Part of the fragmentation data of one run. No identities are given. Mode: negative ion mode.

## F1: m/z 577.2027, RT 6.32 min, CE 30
122.9755: 5.5
125.0239: 6.8
134.9751: 3.7
148.9911: 8.0
152.9861: 11.8
164.9862: 25.6
182.9966: 5.3
206.9967: 10.4
225.0075: 100.0
243.0182: 9.1
277.2175: 13.2
299.0446: 21.7

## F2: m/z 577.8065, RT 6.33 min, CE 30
125.0240: 6.8
148.9911: 9.2
152.9859: 9.6
164.9860: 24.9
182.9973: 5.0
206.9967: 7.5
225.0073: 100.0
226.0106: 29.1
243.0177: 9.5
277.2173: 5.0
278.2216: 10.2
299.0454: 21.6
300.0482: 13.9

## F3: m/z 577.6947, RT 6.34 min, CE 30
101.0250: 2.1
122.9758: 4.8
125.0233: 7.1
134.9749: 5.6
148.9913: 6.2
152.9859: 12.8
164.9862: 26.4
182.9968: 6.2
206.9973: 12.3
225.0076: 100.0
226.0103: 9.0
243.0178: 8.7
277.2177: 12.6
278.2221: 3.7
299.0450: 22.3
300.0474: 2.0

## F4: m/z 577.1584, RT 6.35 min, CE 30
122.9754: 3.6
125.0241: 7.4
134.9753: 3.4
148.9909: 8.6
152.9861: 12.4
164.9860: 26.7
182.9968: 5.6
206.9972: 10.3
225.0076: 100.0
243.0181: 9.8
277.2176: 13.4
299.0443: 22.4

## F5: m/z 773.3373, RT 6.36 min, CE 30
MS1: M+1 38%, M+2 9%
577.2631: 100.0
578.2760: 91.8

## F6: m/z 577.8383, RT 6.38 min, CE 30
122.9756: 5.0
125.0242: 8.2
148.9904: 8.4
152.9857: 12.7
164.9862: 23.7
182.9966: 4.7
206.9967: 7.8
225.0077: 100.0
226.0108: 32.4
243.0187: 10.5
278.2210: 9.0
299.0441: 18.0
300.0482: 12.7

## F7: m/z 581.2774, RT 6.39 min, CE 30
152.9946: 2.5
227.0057: 10.8
228.0078: 5.7
301.0440: 3.1
578.5657: 2.8
581.2749: 100.0

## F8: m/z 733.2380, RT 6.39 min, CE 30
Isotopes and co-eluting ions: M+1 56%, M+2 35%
415.4326: 3.7
586.1772: 7.1
614.2016: 100.0
614.5605: 4.7
687.2296: 16.0
688.2347: 11.3
689.2514: 10.8
733.2385: 96.4

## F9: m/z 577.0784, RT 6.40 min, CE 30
122.9754: 3.8
125.0241: 7.6
134.9754: 3.9
148.9911: 7.3
152.9860: 12.0
164.9862: 25.9
182.9975: 2.8
206.9968: 10.9
225.0075: 100.0
243.0182: 6.8
277.2178: 12.4
299.0446: 23.5

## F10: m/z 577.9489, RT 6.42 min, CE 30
125.0238: 6.5
148.9907: 9.2
152.9869: 12.3
164.9859: 27.4
165.9885: 7.5
206.9965: 11.5
225.0075: 100.0
226.0110: 32.8
243.0179: 5.2
277.2181: 5.2
278.2213: 10.2
299.0447: 20.4
300.0487: 11.5

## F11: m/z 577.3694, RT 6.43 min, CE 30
122.9753: 3.7
125.0240: 7.5
134.9755: 5.0
148.9909: 7.4
152.9861: 10.9
164.9861: 29.3
206.9970: 11.2
225.0075: 100.0
243.0181: 5.0
277.2174: 11.4
299.0446: 25.4

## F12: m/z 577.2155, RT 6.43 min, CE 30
122.9753: 3.9
125.0241: 7.7
134.9756: 4.5
148.9912: 8.9
152.9863: 12.3
164.9861: 28.2
206.9968: 9.5
225.0075: 100.0
243.0177: 4.8
277.2177: 11.9
299.0445: 26.0

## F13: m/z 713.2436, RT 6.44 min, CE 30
125.0261: 4.1
161.0467: 2.9
235.0813: 5.4
277.2155: 11.1
397.1365: 23.3
399.1422: 8.9
415.1474: 9.7
577.2703: 100.0
593.2726: 3.1

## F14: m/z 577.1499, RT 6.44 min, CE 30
122.9752: 4.1
125.0239: 7.1
134.9753: 4.6
148.9913: 8.8
152.9860: 11.0
164.9861: 27.4
206.9968: 11.2
225.0076: 100.0
243.0182: 4.9
277.2174: 11.4
299.0446: 24.3

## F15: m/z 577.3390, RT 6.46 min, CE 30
122.9754: 3.8
125.0242: 7.6
134.9751: 5.0
148.9910: 8.6
152.9861: 12.9
164.9860: 27.6
206.9967: 11.8
225.0076: 100.0
243.0183: 4.2
277.2176: 11.9
299.0444: 25.0

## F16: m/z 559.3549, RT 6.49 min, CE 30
253.0932: 10.8
277.2177: 100.0

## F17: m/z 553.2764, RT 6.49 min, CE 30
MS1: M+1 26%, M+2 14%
125.0248: 2.6
148.9923: 2.1
164.9867: 6.6
182.9969: 1.0
225.0069: 17.2
243.0168: 1.8
253.2172: 2.9
299.0442: 4.0
553.2701: 100.0

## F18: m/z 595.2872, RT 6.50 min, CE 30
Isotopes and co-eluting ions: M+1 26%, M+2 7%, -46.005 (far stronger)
152.9952: 42.8
153.9983: 14.2
155.0007: 12.5
224.0075: 13.1
241.0127: 26.2
242.0160: 24.5
243.0192: 16.9
277.2173: 72.4
278.2203: 43.1
279.2247: 43.8
315.0468: 21.1
316.0494: 16.2
317.0539: 22.7
527.2886: 10.8
595.2803: 100.0

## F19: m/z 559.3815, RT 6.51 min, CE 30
253.0931: 10.7
277.2176: 100.0

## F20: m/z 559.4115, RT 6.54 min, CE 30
253.0930: 10.7
277.2177: 100.0

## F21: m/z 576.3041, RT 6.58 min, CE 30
314.0418: 100.0

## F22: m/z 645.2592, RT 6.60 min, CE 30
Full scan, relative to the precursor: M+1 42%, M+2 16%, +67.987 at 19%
100.9320: 3.2
130.9434: 5.6
577.2700: 100.0

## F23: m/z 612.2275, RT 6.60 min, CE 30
171.9454: 47.9
290.0111: 50.6
307.0107: 100.0
612.2239: 33.5

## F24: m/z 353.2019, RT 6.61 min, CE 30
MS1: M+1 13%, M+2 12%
122.9772: 12.1
135.0477: 17.5
191.0575: 16.5
199.7818: 6.8
353.2016: 100.0

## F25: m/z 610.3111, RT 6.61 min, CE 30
275.5877: 100.0

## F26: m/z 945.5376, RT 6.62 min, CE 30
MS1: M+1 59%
152.9953: 28.5
171.0062: 2.5
212.8053: 2.4
431.1378: 2.2
431.2209: 100.0
431.8432: 2.1

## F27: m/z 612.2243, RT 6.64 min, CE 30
171.9462: 95.8
290.0088: 100.0
307.0107: 83.8
334.0003: 57.5
612.2210: 81.2

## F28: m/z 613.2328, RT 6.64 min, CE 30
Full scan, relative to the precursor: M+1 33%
100.9328: 100.0
290.0133: 66.8

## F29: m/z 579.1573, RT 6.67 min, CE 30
125.0243: 6.8
148.9911: 6.6
152.9859: 10.0
164.9862: 25.9
182.9966: 5.2
206.9968: 12.8
225.0075: 100.0
243.0187: 10.9
279.2338: 15.4
299.0442: 24.6
579.1583: 18.7

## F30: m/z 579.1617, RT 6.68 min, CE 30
122.9753: 5.2
125.0240: 5.9
134.9758: 3.9
148.9913: 8.1
152.9860: 11.8
164.9861: 20.4
182.9977: 6.0
206.9972: 11.0
225.0077: 100.0
243.0183: 9.5
279.2332: 12.3
299.0446: 21.4
579.1581: 20.3

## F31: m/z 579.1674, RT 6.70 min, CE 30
122.9757: 4.4
125.0243: 5.7
148.9909: 8.0
152.9862: 10.5
164.9863: 25.8
182.9970: 5.4
206.9967: 10.0
225.0077: 100.0
243.0184: 11.0
279.2336: 13.4
299.0443: 25.8

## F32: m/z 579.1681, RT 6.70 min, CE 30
122.9753: 3.7
125.0240: 5.5
148.9913: 8.7
152.9861: 11.1
164.9860: 23.6
182.9961: 4.3
206.9969: 10.4
225.0078: 100.0
243.0191: 9.3
279.2334: 16.5
299.0446: 22.0
579.1668: 7.1

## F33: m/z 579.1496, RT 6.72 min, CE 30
122.9758: 4.1
125.0240: 7.2
148.9915: 6.4
152.9858: 12.8
164.9861: 24.8
182.9967: 4.4
206.9978: 8.6
225.0078: 100.0
243.0186: 11.8
279.2333: 14.3
299.0446: 22.4
579.1426: 12.7

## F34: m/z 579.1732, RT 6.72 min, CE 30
125.0240: 6.2
134.9755: 3.7
148.9906: 6.5
152.9859: 12.3
164.9859: 25.0
182.9966: 5.4
206.9969: 10.7
225.0076: 100.0
243.0183: 9.0
279.2332: 13.2
299.0449: 24.5
579.1698: 4.6

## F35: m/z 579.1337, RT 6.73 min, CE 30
122.9754: 4.9
125.0244: 6.1
134.9755: 4.2
148.9913: 5.6
152.9865: 10.8
164.9862: 25.3
182.9966: 4.0
206.9975: 10.7
225.0076: 100.0
243.0179: 9.0
279.2330: 18.1
299.0449: 24.3

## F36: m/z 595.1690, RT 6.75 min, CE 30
152.9957: 100.0
171.0063: 3.7
223.0015: 15.7
241.0120: 37.7
259.0225: 3.4
279.2333: 91.3
315.0492: 38.7
333.0606: 2.4

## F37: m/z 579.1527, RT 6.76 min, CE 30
125.0243: 6.9
134.9751: 4.2
148.9909: 7.7
152.9866: 12.3
164.9861: 22.3
206.9978: 9.0
225.0077: 100.0
243.0179: 8.2
279.2331: 14.7
299.0446: 21.8

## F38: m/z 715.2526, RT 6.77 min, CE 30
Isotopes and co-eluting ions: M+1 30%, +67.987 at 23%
241.0132: 9.6
579.2866: 100.0
595.2902: 51.9

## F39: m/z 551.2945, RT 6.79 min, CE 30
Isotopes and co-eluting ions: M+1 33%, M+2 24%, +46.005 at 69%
279.2294: 100.0

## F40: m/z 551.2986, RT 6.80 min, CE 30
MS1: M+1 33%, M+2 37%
477.6391: 100.0

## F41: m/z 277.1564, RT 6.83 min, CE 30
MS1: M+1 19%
128.9235: 100.0

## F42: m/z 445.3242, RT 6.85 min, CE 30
185.0224: 3.3
277.2178: 100.0

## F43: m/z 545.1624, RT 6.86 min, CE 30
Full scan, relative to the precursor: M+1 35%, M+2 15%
110.9841: 12.1
151.0154: 16.2
163.8962: 15.2
164.9049: 65.6
167.0107: 22.4
178.8844: 100.0
178.9210: 21.4
179.8923: 19.2
193.9071: 99.5
194.9164: 68.5
196.8940: 16.9
210.9119: 21.5
249.9345: 21.7
250.9408: 26.6
252.9207: 12.0
266.9375: 17.0
267.9466: 12.2
277.2149: 22.3
279.2235: 25.3
477.2827: 40.7
527.1531: 15.6
545.1612: 15.3

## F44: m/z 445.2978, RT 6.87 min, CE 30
110.9848: 2.0
185.0218: 3.7
277.2177: 100.0

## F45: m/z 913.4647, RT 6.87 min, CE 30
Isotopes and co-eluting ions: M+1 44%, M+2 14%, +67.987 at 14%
185.0231: 2.9
277.2175: 63.4
445.2373: 100.0
481.2578: 6.3
913.4637: 37.4

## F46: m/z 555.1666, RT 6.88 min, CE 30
122.9754: 4.9
125.0240: 9.0
134.9757: 4.0
148.9913: 8.2
152.9859: 13.1
164.9864: 26.8
182.9965: 6.7
206.9968: 10.5
225.0078: 100.0
243.0184: 9.2
255.2333: 12.2
299.0443: 20.4
555.1746: 20.3

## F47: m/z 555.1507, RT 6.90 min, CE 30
122.9754: 3.7
125.0241: 6.5
148.9908: 6.8
152.9863: 13.9
164.9862: 24.7
182.9975: 3.7
206.9968: 11.2
225.0076: 100.0
243.0180: 11.1
255.2329: 12.8
299.0451: 21.4
555.1456: 12.8

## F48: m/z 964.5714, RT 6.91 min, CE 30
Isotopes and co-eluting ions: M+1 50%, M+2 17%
245.0434: 3.3
277.2178: 38.3
445.2369: 100.0
481.2586: 19.6
482.2600: 11.7

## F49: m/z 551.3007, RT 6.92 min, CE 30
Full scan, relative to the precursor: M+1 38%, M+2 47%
279.2302: 100.0

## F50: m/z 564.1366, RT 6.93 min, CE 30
193.9078: 5.7
242.0803: 2.1
279.2334: 100.0
504.3087: 4.6

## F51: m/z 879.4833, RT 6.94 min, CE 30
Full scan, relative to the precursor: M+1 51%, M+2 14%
152.9958: 24.8
171.0058: 2.8
277.2178: 10.4
433.2367: 100.0
445.2363: 23.3
481.2554: 2.1

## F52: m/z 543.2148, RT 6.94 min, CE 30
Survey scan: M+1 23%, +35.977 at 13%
185.0223: 2.1
277.2174: 100.0
445.2387: 3.6

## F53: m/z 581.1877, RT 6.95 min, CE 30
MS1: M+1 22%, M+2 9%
152.9960: 5.6
163.8973: 7.2
180.9020: 7.4
196.8994: 5.8
232.9309: 6.3
235.9193: 11.4
236.9267: 16.6
277.2177: 100.0
310.9619: 9.3
445.2386: 18.8
490.1466: 6.8
581.1822: 14.5

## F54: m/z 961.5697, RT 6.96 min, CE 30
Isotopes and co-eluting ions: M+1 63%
277.2177: 34.7
320.9866: 3.1
353.0901: 3.7
445.2375: 100.0
515.1226: 4.0

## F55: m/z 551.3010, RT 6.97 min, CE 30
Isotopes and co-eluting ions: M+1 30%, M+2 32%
152.9963: 100.0

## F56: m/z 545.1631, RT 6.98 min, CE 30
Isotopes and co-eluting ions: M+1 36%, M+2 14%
110.9863: 23.6
116.9281: 21.2
163.8962: 14.5
164.9051: 100.0
167.0098: 21.8
177.9133: 14.5
178.8849: 60.3
178.9206: 24.4
193.9073: 77.1
194.9156: 45.4
204.9350: 17.8
210.9106: 20.2
235.9185: 17.7
236.9274: 14.0
249.9349: 30.4
250.9419: 23.6
252.9231: 19.9
266.9375: 39.5
267.9475: 14.2
277.2185: 25.2
509.1418: 13.3
545.1634: 17.3

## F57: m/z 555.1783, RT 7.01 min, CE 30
125.0242: 7.4
134.9751: 4.1
148.9910: 7.2
152.9858: 11.3
164.9861: 24.9
206.9970: 12.0
225.0077: 100.0
243.0184: 6.0
255.2330: 11.6
299.0442: 23.0

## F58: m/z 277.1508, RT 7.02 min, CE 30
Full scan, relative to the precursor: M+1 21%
232.5803: 100.0

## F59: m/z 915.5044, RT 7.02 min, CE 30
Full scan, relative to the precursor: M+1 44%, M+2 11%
245.0423: 6.1
253.2171: 7.4
481.2578: 100.0

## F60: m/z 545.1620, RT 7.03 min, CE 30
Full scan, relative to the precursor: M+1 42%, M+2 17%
163.8968: 25.0
164.9059: 83.0
167.0104: 39.1
178.8851: 27.1
178.9229: 13.2
179.8913: 14.1
193.9068: 100.0
194.9152: 47.6
235.9183: 11.8
249.9335: 30.6
250.9426: 56.1
545.1583: 25.0

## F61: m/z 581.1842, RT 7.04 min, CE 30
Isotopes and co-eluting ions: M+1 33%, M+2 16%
100.9336: 13.4
116.9288: 8.6
152.9969: 14.8
171.0030: 5.1
206.9146: 12.3
225.0119: 8.3
235.9211: 7.6
236.9275: 38.8
277.2177: 100.0
300.9210: 5.1
445.2389: 26.8
581.1877: 21.0

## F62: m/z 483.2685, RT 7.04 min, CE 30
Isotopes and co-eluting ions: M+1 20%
152.9953: 19.2
155.0001: 3.9
171.0058: 2.1
245.0435: 4.6
246.0457: 3.0
247.0469: 5.8
255.2331: 100.0

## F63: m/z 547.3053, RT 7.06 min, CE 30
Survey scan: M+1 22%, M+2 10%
185.0216: 3.9
347.2593: 7.2
379.2862: 100.0

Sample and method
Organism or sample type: Ipomoea batatas
Acquired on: Shimadzu LCMS-9030
Material: leaves
Method: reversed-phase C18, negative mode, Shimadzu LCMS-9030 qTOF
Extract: 80% methanol
Strain: Atacama
Sample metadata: chromatography: Reversed phase; Shim pack Velox C18 (100 x 2.1 mm, 2.7 um)
Dataset: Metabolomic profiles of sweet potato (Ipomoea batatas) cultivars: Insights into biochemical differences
